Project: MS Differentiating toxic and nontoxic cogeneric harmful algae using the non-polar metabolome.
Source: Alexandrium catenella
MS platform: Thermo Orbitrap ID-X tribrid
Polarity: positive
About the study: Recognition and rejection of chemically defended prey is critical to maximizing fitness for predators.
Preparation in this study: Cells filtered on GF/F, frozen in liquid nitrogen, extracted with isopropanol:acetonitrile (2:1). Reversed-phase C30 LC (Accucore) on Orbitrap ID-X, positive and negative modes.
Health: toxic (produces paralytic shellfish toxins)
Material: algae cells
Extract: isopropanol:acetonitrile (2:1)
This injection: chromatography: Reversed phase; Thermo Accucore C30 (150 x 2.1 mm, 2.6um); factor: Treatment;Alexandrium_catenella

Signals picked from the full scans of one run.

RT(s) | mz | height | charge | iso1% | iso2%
209 | 912.656 | 4.3e5 | 1 | 42 | -
209 | 832.557 | 3.8e5 | 1 | 58 | -
210 | 678.509 | 2.7e6 | 1 | 46 | 10
210 | 1588.074 | 5.4e5 | - | - | -
210 | 912.587 | 5.2e5 | 1 | 47 | -
210 | 598.504 | 4.6e5 | 1 | 32 | -
210 | 1585.068 | 2.2e6 | 1 | 115 | 57
210 | 1551.015 | 2.1e6 | 1 | 75 | 33
210 | 787.523 | 1.9e6 | 1 | 19 | 6
210 | 1685.099 | 1.6e6 | 1 | 87 | 53
210 | 812.555 | 1.6e6 | 1 | 53 | 13
210 | 1568.041 | 1.3e6 | 1 | 74 | 35
210 | 624.462 | 8.6e5 | 1 | 37 | -
210 | 1668.072 | 8.1e5 | 1 | 95 | 39
210 | 938.672 | 6.7e5 | 1 | 87 | -
210 | 1651.046 | 6.4e5 | 1 | 58 | 55
210 | 788.526 | 6.1e5 | 1 | 17 | -
210 | 1635.083 | 5.9e5 | 2 | 187 | -
210 | 854.602 | 5.1e5 | 1 | 54 | -
210 | 1685.600 | 4.6e5 | 2 | 304 | -
211 | 1585.569 | 8.5e5 | 2 | 294 | -
211 | 1210.813 | 7.5e5 | 1 | 58 | -
211 | 690.531 | 4.7e5 | 1 | 41 | -
211 | 800.604 | 4.2e5 | - | - | -
212 | 710.557 | 2.3e6 | 1 | 49 | 13
212 | 698.557 | 1.8e6 | 1 | 48 | 11
212 | 794.578 | 1.4e6 | 1 | 58 | 14
212 | 790.483 | 1.0e6 | 1 | 28 | -
212 | 889.511 | 6.1e5 | 1 | 62 | -
212 | 992.576 | 3.8e5 | - | - | -
212 | 952.687 | 1.3e6 | 1 | 65 | -
212 | 894.667 | 4.8e5 | - | - | -
212 | 983.574 | 4.4e5 | 1 | 78 | -
212 | 900.634 | 4.4e5 | 1 | 51 | -
213 | 874.620 | 1.2e6 | 1 | 56 | 19
213 | 828.656 | 1.1e6 | 1 | 57 | -
213 | 792.562 | 6.7e5 | - | - | -
213 | 768.546 | 7.7e5 | - | - | -
214 | 810.541 | 4.5e6 | 1 | 48 | 19
214 | 930.615 | 1.1e6 | 1 | 63 | -
214 | 842.577 | 5.8e5 | 1 | 52 | -
215 | 639.494 | 3.2e6 | 1 | 43 | 13
215 | 793.558 | 2.7e6 | 1 | 51 | -
215 | 1099.639 | 2.0e6 | 1 | 53 | -
215 | 656.521 | 1.7e6 | 1 | 47 | -
215 | 812.604 | 8.7e5 | 1 | 47 | -
215 | 736.594 | 8.6e5 | - | - | -
215 | 956.630 | 1.6e6 | 1 | 44 | -
215 | 762.529 | 1.1e6 | 1 | 53 | -
215 | 808.050 | 7.7e5 | - | - | -
215 | 821.270 | 7.6e5 | - | - | -
216 | 173.448 | 1.2e6 | - | - | -
216 | 518.478 | 6.8e5 | - | - | -
216 | 623.503 | 6.7e5 | 1 | 56 | -
216 | 516.426 | 5.0e5 | - | - | -
216 | 1850.674 | 4.2e5 | - | - | -
217 | 490.447 | 3.4e6 | 1 | 23 | -
217 | 626.478 | 1.6e6 | - | - | -
217 | 883.533 | 1.4e6 | 1 | 48 | -
217 | 173.449 | 1.1e6 | - | - | -
217 | 867.594 | 9.6e5 | 1 | 39 | -
217 | 770.593 | 7.3e5 | - | - | -
217 | 560.525 | 4.8e5 | - | - | -
217 | 859.590 | 4.2e5 | - | - | -
218 | 1635.092 | 5.0e5 | - | - | -
218 | 905.515 | 7.4e5 | 1 | 63 | -
218 | 770.578 | 6.0e5 | 1 | 44 | -
218 | 627.481 | 5.6e5 | - | - | -
219 | 531.408 | 3.6e6 | 1 | 35 | -
219 | 576.466 | 3.1e6 | 1 | 31 | 5
219 | 747.502 | 2.4e6 | 1 | 55 | -
219 | 1256.897 | 2.2e6 | 1 | 70 | 44
219 | 618.513 | 1.8e6 | 1 | 35 | -
219 | 1495.084 | 1.2e6 | 1 | 113 | 59
219 | 748.549 | 1.2e6 | 1 | 37 | -
219 | 553.390 | 1.2e6 | 1 | 29 | -
219 | 632.528 | 1.0e6 | 1 | 49 | -
219 | 662.476 | 4.7e5 | - | - | -
219 | 1526.109 | 4.7e5 | - | - | -
219 | 698.499 | 1.6e6 | 1 | 44 | 10
219 | 726.531 | 1.2e6 | 1 | 49 | -
219 | 966.682 | 1.0e6 | 1 | 59 | 21
219 | 1036.618 | 6.3e5 | 1 | 88 | 43
219 | 886.571 | 4.9e5 | 1 | 45 | -
220 | 768.578 | 1.0e6 | 1 | 56 | -
220 | 800.604 | 5.0e5 | - | - | -
220 | 680.525 | 1.7e6 | 1 | 49 | -
220 | 1232.736 | 1.1e6 | 1 | 58 | 25
220 | 782.593 | 4.9e5 | 1 | 58 | -
220 | 897.549 | 4.2e5 | 1 | 52 | -
221 | 657.449 | 1.9e6 | 1 | 50 | 12
221 | 892.594 | 5.5e5 | 1 | 67 | 23
221 | 956.630 | 9.8e5 | 1 | 60 | -
221 | 740.604 | 8.3e5 | 1 | 47 | -
221 | 411.431 | 6.8e5 | 1 | 24 | -
222 | 1066.813 | 1.2e6 | 1 | 68 | 29
222 | 692.567 | 8.9e5 | 1 | 37 | 10
222 | 726.588 | 4.2e5 | 1 | 52 | -
223 | 478.389 | 9.0e5 | 1 | 30 | 5
223 | 1339.909 | 6.9e5 | 1 | 114 | 52
223 | 416.373 | 5.5e5 | 1 | 27 | -
223 | 492.405 | 5.1e5 | 1 | 41 | -
223 | 865.638 | 4.7e5 | 1 | 52 | -
223 | 640.588 | 4.3e5 | 1 | 49 | -
223 | 821.589 | 1.5e6 | - | - | -
223 | 703.505 | 1.1e6 | 1 | 50 | -
223 | 697.423 | 6.8e5 | 1 | 43 | 11
224 | 1144.699 | 2.4e6 | 1 | 69 | 23
224 | 810.540 | 9.0e5 | 1 | 41 | 30
224 | 1149.654 | 5.6e5 | 1 | 64 | 25
224 | 413.266 | 4.9e5 | 1 | 31 | -
224 | 882.645 | 4.3e5 | 1 | 56 | -
224 | 392.288 | 4.1e5 | - | - | -
225 | 436.342 | 1.3e6 | - | - | -
225 | 766.547 | 9.9e5 | 1 | 41 | -
225 | 771.502 | 7.4e5 | 1 | 57 | 10
225 | 807.573 | 7.1e5 | - | - | -
225 | 798.588 | 1.8e6 | 1 | 52 | -
225 | 717.526 | 1.1e6 | 1 | 38 | 11
225 | 924.692 | 5.6e5 | 1 | 74 | 21
226 | 792.563 | 2.5e6 | 1 | 48 | 6
226 | 797.518 | 1.6e6 | 1 | 48 | 13
226 | 675.492 | 1.2e6 | - | - | -
226 | 624.462 | 5.1e5 | - | - | -
226 | 698.568 | 5.1e5 | - | - | -
226 | 820.593 | 4.1e5 | - | - | -
226 | 631.502 | 4.1e5 | 1 | 30 | -
226 | 942.703 | 4.1e5 | 1 | 66 | 21
227 | 937.586 | 4.3e6 | 1 | 54 | 15
227 | 670.537 | 3.7e6 | 1 | 43 | 8
227 | 858.645 | 1.1e6 | 1 | 56 | -
227 | 712.572 | 6.1e5 | 1 | 44 | -
227 | 842.651 | 5.6e5 | - | - | -
227 | 633.449 | 5.0e5 | - | - | -
227 | 960.662 | 4.6e5 | 1 | 55 | -
227 | 636.520 | 4.0e5 | - | - | -
228 | 628.494 | 2.3e6 | 1 | 45 | 9
228 | 606.531 | 3.9e5 | - | - | -
228 | 1070.684 | 1.1e6 | - | - | -
228 | 611.536 | 9.5e5 | - | - | -
228 | 564.619 | 5.8e5 | - | - | -
229 | 881.609 | 7.8e5 | - | - | -
229 | 576.462 | 2.4e6 | - | - | -
229 | 655.517 | 4.8e5 | - | - | -
230 | 1071.686 | 7.8e5 | - | - | -
230 | 795.574 | 3.0e6 | 1 | 39 | -
230 | 173.448 | 2.3e6 | - | - | -
230 | 794.202 | 1.8e6 | - | - | -
230 | 807.083 | 1.7e6 | - | - | -
230 | 795.191 | 8.9e5 | - | - | -
230 | 200.277 | 5.8e5 | - | - | -
230 | 770.554 | 4.6e5 | - | - | -
231 | 738.528 | 2.0e6 | 1 | 39 | -
231 | 692.531 | 1.4e6 | 1 | 68 | -
231 | 808.098 | 1.0e6 | - | - | -
231 | 1611.190 | 7.7e5 | 2 | 142 | -
231 | 200.276 | 7.2e5 | - | - | -
231 | 173.449 | 1.9e6 | - | - | -
231 | 922.677 | 8.2e5 | 1 | 67 | -
232 | 396.420 | 2.5e6 | 1 | 30 | -
232 | 1623.686 | 1.1e6 | 2 | 188 | -
232 | 1500.169 | 1.0e6 | 1 | 120 | -
232 | 575.504 | 8.7e5 | - | - | -
232 | 1850.663 | 6.1e5 | - | - | -
233 | 764.544 | 4.7e6 | 1 | 51 | 14
233 | 1622.181 | 2.2e6 | 1 | 146 | 94
233 | 652.980 | 4.9e5 | - | - | -
233 | 783.597 | 4.5e5 | - | - | -
233 | 1481.069 | 2.8e6 | 1 | 92 | 40
233 | 446.420 | 1.4e6 | - | - | -
233 | 823.087 | 6.7e5 | - | - | -
233 | 747.517 | 5.8e5 | - | - | -
234 | 928.636 | 2.9e6 | 1 | 59 | 29
234 | 840.635 | 2.2e6 | 1 | 71 | -
234 | 728.567 | 1.7e6 | 1 | 60 | -
234 | 945.663 | 9.0e5 | - | - | -
234 | 429.394 | 6.0e5 | - | - | -
234 | 726.531 | 2.2e6 | 1 | 50 | -
234 | 768.578 | 2.0e6 | 1 | 54 | -
234 | 782.593 | 1.1e6 | - | - | -
234 | 814.559 | 4.2e5 | - | - | -
235 | 552.462 | 8.8e5 | 1 | 29 | -
235 | 890.573 | 8.3e5 | 1 | 37 | -
235 | 950.618 | 6.1e5 | - | - | -
235 | 745.502 | 6.0e5 | 1 | 45 | -
235 | 848.601 | 4.2e5 | - | - | -
235 | 683.465 | 1.1e6 | - | - | -
235 | 573.488 | 9.9e5 | - | - | -
235 | 772.573 | 8.6e5 | 1 | 57 | -
235 | 767.484 | 5.2e5 | - | - | -
236 | 726.588 | 2.3e6 | 1 | 46 | -
236 | 814.583 | 1.4e6 | 2 | 91 | -
236 | 706.541 | 9.6e5 | 1 | 63 | 19
237 | 816.635 | 6.4e5 | 1 | 65 | 17
237 | 768.562 | 4.7e5 | - | - | -
237 | 858.645 | 4.0e5 | - | - | -
237 | 712.572 | 1.7e6 | 1 | 44 | 9
237 | 698.568 | 1.2e6 | 1 | 52 | -
237 | 862.604 | 8.0e5 | 1 | 42 | 12
238 | 952.666 | 3.1e6 | 1 | 64 | 24
